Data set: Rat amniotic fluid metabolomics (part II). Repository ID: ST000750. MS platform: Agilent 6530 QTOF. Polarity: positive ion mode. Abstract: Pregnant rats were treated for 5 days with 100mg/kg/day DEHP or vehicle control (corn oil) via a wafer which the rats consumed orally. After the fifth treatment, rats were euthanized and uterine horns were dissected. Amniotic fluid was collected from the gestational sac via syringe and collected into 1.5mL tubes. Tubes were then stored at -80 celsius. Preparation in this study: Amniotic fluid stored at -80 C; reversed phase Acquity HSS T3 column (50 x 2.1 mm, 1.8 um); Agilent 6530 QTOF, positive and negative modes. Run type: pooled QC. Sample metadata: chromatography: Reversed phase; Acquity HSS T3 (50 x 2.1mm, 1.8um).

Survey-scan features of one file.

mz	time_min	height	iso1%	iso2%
703.565	26.38	5.4e3	63	19
959.729	26.38	3.9e3	-	-
872.638	26.39	4.8e3	-	-
822.645	26.40	4.7e3	60	-
819.649	26.43	1.1e4	105	-
436.306	26.45	1.2e4	27	7
841.641	26.45	6.6e3	88	-
833.986	26.46	4.5e3	98	-
435.306	26.48	2.2e4	54	-
897.637	26.48	1.4e4	58	21
851.645	26.48	4.0e3	55	-
866.649	26.48	7.5e3	102	-
468.295	26.48	6.2e3	55	-
436.805	26.48	6.0e3	22	-
908.607	26.49	6.1e3	83	44
887.613	26.49	3.9e3	-	-
903.651	26.51	4.7e3	63	-
870.637	26.53	9.7e3	-	-
919.736	26.54	1.1e4	58	28
668.593	26.55	2.0e4	46	13
723.579	26.55	7.6e3	89	-
685.540	26.56	3.9e3	48	-
679.484	26.57	9.6e3	42	-
626.572	26.57	7.6e3	51	-
313.274	26.57	5.1e3	25	-
633.488	26.57	4.9e3	50	-
705.571	26.57	4.9e3	26	-
339.290	26.57	4.1e3	28	-
317.243	26.58	2.1e4	41	-
612.557	26.58	1.7e4	43	-
848.654	26.58	5.5e3	69	-
640.589	26.59	1.4e4	43	-
823.677	26.62	1.2e4	-	-
727.567	26.62	7.8e3	49	23
667.528	26.63	1.1e4	-	-
893.719	26.63	6.7e3	-	-
186.982	26.65	2.1e4	14	-
918.721	26.65	4.4e3	-	-
701.552	26.65	4.0e3	-	-
824.665	26.66	1.7e4	55	21
431.804	26.66	5.7e3	61	-
185.990	26.66	4.2e3	-	-
721.577	26.67	4.6e3	55	-
816.659	26.68	5.3e3	-	-
846.635	26.68	2.7e4	53	21
896.653	26.68	4.7e3	-	-
838.641	26.69	1.1e4	53	19
897.647	26.69	7.5e3	65	-
893.671	26.72	5.0e3	-	-
908.609	26.72	4.4e3	-	-
435.306	26.73	1.2e4	58	-
832.651	26.73	1.1e4	102	-
897.637	26.73	8.9e3	55	29
909.614	26.73	4.2e3	50	-
436.306	26.73	6.5e3	48	-
903.652	26.73	4.7e3	58	-
822.635	26.77	4.5e3	-	-
158.012	26.78	6.0e3	-	-
893.721	26.80	8.4e3	-	-
917.722	26.81	9.6e3	69	-
872.651	26.82	1.7e4	60	-
917.718	26.82	8.4e3	78	-
735.581	26.83	1.5e4	69	23
894.724	26.83	4.9e3	-	-
801.675	26.83	4.7e3	-	-
743.561	26.84	9.8e3	58	-
444.811	26.84	6.4e3	57	-
839.693	26.84	4.6e3	-	-
188.977	26.84	4.4e3	-	-
850.671	26.85	3.0e4	55	17
725.550	26.85	7.8e3	54	-
330.250	26.88	1.5e4	44	-
638.573	26.88	1.1e4	48	-
666.604	26.88	9.9e3	-	-
763.178	26.88	6.7e3	68	62
705.502	26.88	5.9e3	48	-
339.291	26.88	4.9e3	28	-
652.589	26.88	4.4e3	50	-
603.536	26.89	1.8e4	41	13
646.539	26.89	6.7e3	-	-
701.537	26.89	4.4e3	50	-
874.669	26.89	6.8e3	-	-
668.537	26.89	6.2e3	41	-
907.714	26.89	3.9e3	57	-
827.698	26.90	2.2e4	52	16
849.680	26.90	6.2e3	-	-
693.545	26.91	7.2e3	53	-
370.356	26.91	6.8e3	-	-
433.326	26.91	6.2e3	58	-
671.578	26.91	5.2e3	53	20
185.112	26.92	4.1e3	-	-
734.645	26.94	8.7e3	-	-
367.336	26.94	5.3e3	36	-
826.686	26.95	6.6e3	-	-
369.353	26.96	2.1e4	-	-
720.629	26.96	4.3e3	-	-
127.982	26.98	5.5e3	-	-
689.577	26.99	1.1e4	-	-
823.671	27.00	1.9e4	-	-
420.320	27.01	1.5e4	50	-
837.681	27.02	4.4e3	53	37
815.700	27.03	9.8e3	55	19
173.962	27.04	4.6e3	-	-
912.736	27.04	1.2e4	-	-
710.646	27.04	8.8e3	-	-
427.327	27.04	4.3e3	59	-
631.530	27.06	4.9e3	39	-
911.732	27.07	2.0e4	-	-
656.598	27.07	5.0e3	53	16
913.736	27.07	4.6e3	35	-
943.737	27.13	7.3e3	67	-
127.956	27.15	8.6e3	-	-
98.962	27.18	5.1e3	-	-
140.995	27.19	1.9e4	-	-
834.680	27.19	4.7e3	-	-
752.570	27.20	6.0e3	35	-
876.692	27.23	2.2e4	54	20
898.670	27.23	9.2e3	63	-
457.820	27.23	8.9e3	60	-
133.930	27.23	6.7e3	-	-
167.066	27.24	5.4e3	-	-
759.562	27.24	4.4e3	67	-
127.964	27.27	8.4e3	-	-
631.528	27.29	1.1e4	48	13
669.546	27.29	1.3e4	47	-
919.736	27.29	8.8e3	60	-
127.957	27.31	8.0e3	-	-
185.111	27.33	4.3e3	-	-
174.957	27.34	1.1e4	-	-
644.594	27.34	6.8e3	45	16
159.983	27.36	4.0e3	-	-
573.430	27.37	2.6e4	39	-
169.985	27.37	6.4e3	-	-
852.684	27.39	4.1e3	64	25
127.982	27.40	6.1e3	-	-
211.933	27.40	4.3e3	-	-
413.268	27.41	1.1e4	-	-
751.568	27.44	1.1e4	-	-
875.709	27.45	1.3e4	-	-
144.978	27.51	3.9e3	-	-
670.610	27.52	2.9e4	45	13
127.964	27.52	8.5e3	-	-
869.721	27.53	8.8e3	67	-
142.991	27.53	7.6e3	-	-
648.625	27.53	4.3e3	51	-
176.953	27.57	8.0e3	-	-
155.003	27.59	5.2e3	-	-
138.972	27.59	4.4e3	-	-
369.352	27.64	2.2e4	31	-
211.931	27.64	4.4e3	-	-
367.336	27.66	5.0e3	36	-
690.580	27.69	5.0e3	-	-
711.639	27.70	9.4e3	-	-
167.066	27.70	5.3e3	-	-
696.630	27.73	5.6e3	59	26
710.646	27.74	1.6e4	59	-
933.719	27.75	3.9e3	61	-
619.528	27.76	2.5e4	41	10
427.327	27.78	1.9e4	52	-
837.683	27.79	1.8e4	52	18
743.560	27.86	1.0e4	52	-
127.979	27.86	5.3e3	-	-
648.629	27.87	4.1e3	55	-
670.612	27.89	2.6e4	48	14
937.745	27.99	7.6e3	64	-
959.732	28.02	5.5e3	-	-
628.598	28.04	6.5e3	48	-
960.737	28.04	3.9e3	-	-
628.604	28.06	6.7e3	46	15
684.628	28.09	4.0e3	58	-
127.979	28.09	5.3e3	-	-
822.668	28.11	5.4e3	-	-
167.067	28.13	5.4e3	-	-
821.664	28.15	9.1e3	-	-
92.474	28.15	4.3e3	-	-
331.258	28.17	6.5e3	-	-
658.612	28.22	5.7e3	52	-
925.723	28.23	5.3e3	-	-
127.957	28.24	8.0e3	-	-
167.013	28.29	2.5e4	-	-
852.687	28.29	5.0e3	70	27
135.926	28.29	4.7e3	-	-
445.821	28.29	4.6e3	57	-
874.691	28.29	4.2e3	-	-
654.617	28.31	6.4e3	45	15
923.714	28.34	4.1e3	-	-
144.981	28.34	4.0e3	-	-
127.964	28.37	9.2e3	-	-
935.731	28.39	5.0e3	-	-
127.966	28.43	7.7e3	-	-
167.066	28.44	5.4e3	-	-
900.687	28.45	8.7e3	60	-
458.827	28.46	9.6e3	72	-
878.701	28.47	1.2e4	64	25
671.560	28.50	8.2e3	47	-
188.918	28.53	6.8e3	-	-
673.576	28.58	4.3e3	-	-
127.956	28.60	7.9e3	-	-
185.111	28.60	4.4e3	-	-
826.698	28.62	7.3e3	-	-
